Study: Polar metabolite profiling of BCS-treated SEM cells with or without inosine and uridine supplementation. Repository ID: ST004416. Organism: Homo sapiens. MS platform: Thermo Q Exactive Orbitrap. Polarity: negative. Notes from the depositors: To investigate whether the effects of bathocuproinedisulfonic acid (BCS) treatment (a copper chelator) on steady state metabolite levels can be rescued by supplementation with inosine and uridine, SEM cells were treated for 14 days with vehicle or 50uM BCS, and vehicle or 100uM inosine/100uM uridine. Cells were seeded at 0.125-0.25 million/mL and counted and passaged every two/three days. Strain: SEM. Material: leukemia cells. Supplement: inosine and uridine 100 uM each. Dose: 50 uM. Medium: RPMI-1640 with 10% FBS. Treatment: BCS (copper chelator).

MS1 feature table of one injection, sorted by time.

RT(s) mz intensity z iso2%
574 381.005 7.7e4 - -
575 205.000 2.5e5 - -
575 334.047 1.3e5 - -
575 197.003 1.3e5 - -
575 148.995 1.3e5 - -
575 513.090 1.1e5 - -
575 454.090 1.0e5 - -
575 453.993 1.0e5 - -
575 261.109 9.0e4 - -
575 422.004 8.9e4 - -
575 467.045 8.5e4 - -
575 458.902 8.5e4 - -
576 71.014 8.5e5 - -
576 294.083 2.9e5 - -
576 85.004 1.4e5 - -
576 382.065 1.1e5 - -
576 504.067 1.1e5 - -
576 410.102 1.1e5 - -
576 241.036 1.1e5 - -
576 278.998 8.8e4 - -
576 183.031 7.8e4 - -
577 201.005 1.4e6 - -
577 245.971 1.0e6 1 -
577 259.022 5.4e5 - -
577 351.094 2.0e5 - -
577 288.996 1.6e5 - -
577 223.025 1.6e5 - -
577 205.160 1.5e5 - -
577 285.025 1.5e5 - -
577 322.045 1.4e5 - -
577 459.000 1.3e5 - -
577 458.039 1.0e5 - -
577 276.072 9.6e4 - -
577 189.041 8.5e4 - -
577 424.081 6.7e4 - -
578 379.007 1.1e5 - -
578 302.052 9.7e4 - -
578 369.988 9.5e4 - -
579 103.004 9.3e5 - -
579 100.040 5.4e5 - -
579 279.036 2.6e5 - -
579 396.970 2.6e5 - -
579 147.037 1.9e5 - -
579 238.979 1.7e5 - -
579 205.036 1.2e5 - -
579 115.078 9.4e4 - -
579 431.083 8.7e4 - -
581 333.059 4.5e5 - -
581 293.051 4.0e5 - -
581 185.010 2.0e5 - -
581 202.008 1.4e5 - -
581 338.045 1.4e5 - -
581 96.009 1.4e5 - -
581 437.074 1.3e5 - -
581 406.043 1.1e5 - -
581 182.994 8.1e4 - -
581 107.024 7.6e4 - -
581 362.053 7.4e4 - -
582 387.042 1.5e5 - -
582 349.041 1.1e5 - -
582 515.089 9.6e4 - -
582 194.998 6.7e4 - -
582 291.008 6.7e4 - -
582 533.099 6.5e4 - -
582 527.069 6.3e4 - -
583 407.083 2.5e5 - -
583 161.037 8.5e4 - -
583 144.031 8.0e4 - -
584 337.041 9.4e5 - -
584 410.987 1.7e5 - -
584 276.987 1.2e5 - -
584 509.059 1.1e5 - -
585 376.021 1.5e6 - -
585 578.960 2.9e5 1 -
585 198.987 1.9e5 - -
585 91.022 1.4e5 - -
585 197.997 1.0e5 - -
585 391.012 1.0e5 - -
585 308.991 9.9e4 - -
585 307.007 9.6e4 - -
585 137.029 8.7e4 - -
585 320.031 8.2e4 - -
585 390.048 7.6e4 - -
586 394.031 1.4e6 - -
586 348.026 1.1e6 - -
586 350.041 8.3e5 - -
586 151.982 1.5e5 - -
586 304.037 1.3e5 - -
586 131.017 1.3e5 - -
586 156.031 1.2e5 - -
586 212.998 1.1e5 - -
586 366.998 8.7e4 - -
586 193.008 8.0e4 - -
586 181.015 7.7e4 - -
588 161.047 1.0e6 - -
588 317.032 9.3e5 1 -
588 360.026 4.7e5 - -
588 305.032 4.7e5 - -
588 106.024 2.7e5 - -
588 125.026 2.3e5 - -
588 203.001 2.1e5 - -
588 159.012 2.1e5 - -
588 172.959 1.9e5 - -
588 233.031 1.3e5 - -
588 247.027 1.3e5 - -
588 476.047 1.3e5 - -
588 483.080 1.2e5 - -
588 231.015 1.2e5 - -
588 549.092 1.1e5 - -
589 363.002 1.5e6 1 -
589 275.021 1.2e6 - -
589 332.031 7.8e5 - -
589 362.005 4.2e5 - -
589 369.031 3.3e5 - -
589 309.046 3.3e5 - -
589 274.025 3.0e5 - -
589 316.036 2.7e5 - -
589 239.078 1.7e5 - -
589 465.069 1.6e5 - -
589 291.036 1.5e5 - -
589 243.062 1.5e5 - -
589 187.026 1.5e5 - -
589 397.079 1.2e5 - -
589 198.005 1.1e5 - -
589 381.033 6.6e4 - -
590 318.015 7.1e5 - -
590 273.073 4.6e5 - -
590 321.027 3.0e5 - -
590 201.039 1.7e5 - -
590 157.016 1.6e5 - -
590 221.067 1.3e5 - -
590 463.073 1.2e5 - -
590 451.052 1.2e5 - -
590 507.043 1.1e5 - -
590 236.988 9.0e4 - -
590 381.104 7.8e4 - -
591 168.992 1.6e6 - -
591 78.959 3.5e5 - -
591 395.063 2.4e5 - -
591 279.072 2.1e5 - -
591 133.020 2.0e5 - -
591 315.017 1.4e5 - -
591 178.008 1.4e5 - -
591 235.046 1.1e5 - -
591 491.048 1.1e5 - -
591 133.023 1.0e5 - -
591 189.005 7.5e4 - -
591 162.050 7.2e4 - -
591 375.056 6.2e4 - -
592 365.036 1.0e6 1 -
592 345.058 3.0e5 - -
592 373.022 2.1e5 - -
592 281.051 2.0e5 - -
592 445.053 2.0e5 - -
592 359.006 1.7e5 - -
592 277.037 1.7e5 - -
592 347.002 1.4e5 - -
592 115.041 1.3e5 - -
592 407.063 1.2e5 - -
592 171.989 8.1e4 - -
592 133.057 6.9e4 - -
593 303.036 7.2e5 - -
593 409.032 2.0e5 - -
593 564.963 1.9e5 - -
593 579.101 1.5e5 - -
593 307.031 1.5e5 - -
593 463.054 1.3e5 - -
593 479.049 8.5e4 - -
595 539.069 3.5e5 1 -
595 481.064 2.2e5 - -
595 259.046 2.1e5 - -
595 275.013 1.7e5 - -
595 229.036 1.4e5 - -
595 391.088 1.2e5 - -
595 436.080 1.2e5 - -
595 359.025 9.6e4 - -
595 421.042 9.4e4 - -
595 417.067 8.6e4 - -
595 405.048 7.8e4 - -
596 323.062 1.4e6 1 -
596 321.046 1.3e6 1 -
596 389.017 5.5e5 - -
596 467.085 3.4e5 - -
596 521.059 3.4e5 - -
596 461.057 3.2e5 - -
596 427.043 2.0e5 - -
596 257.030 2.0e5 - -
596 297.883 1.7e5 - -
596 388.021 1.3e5 - -
596 426.982 1.1e5 - -
596 213.041 1.1e5 - -
596 199.026 9.3e4 - -
596 466.089 8.8e4 - -
597 537.053 5.8e5 - -
597 295.885 2.0e5 - -
597 536.056 1.6e5 - -
597 410.960 1.5e5 - -
597 215.033 1.2e5 - -
597 451.073 8.3e4 - -
597 172.002 7.4e4 - -
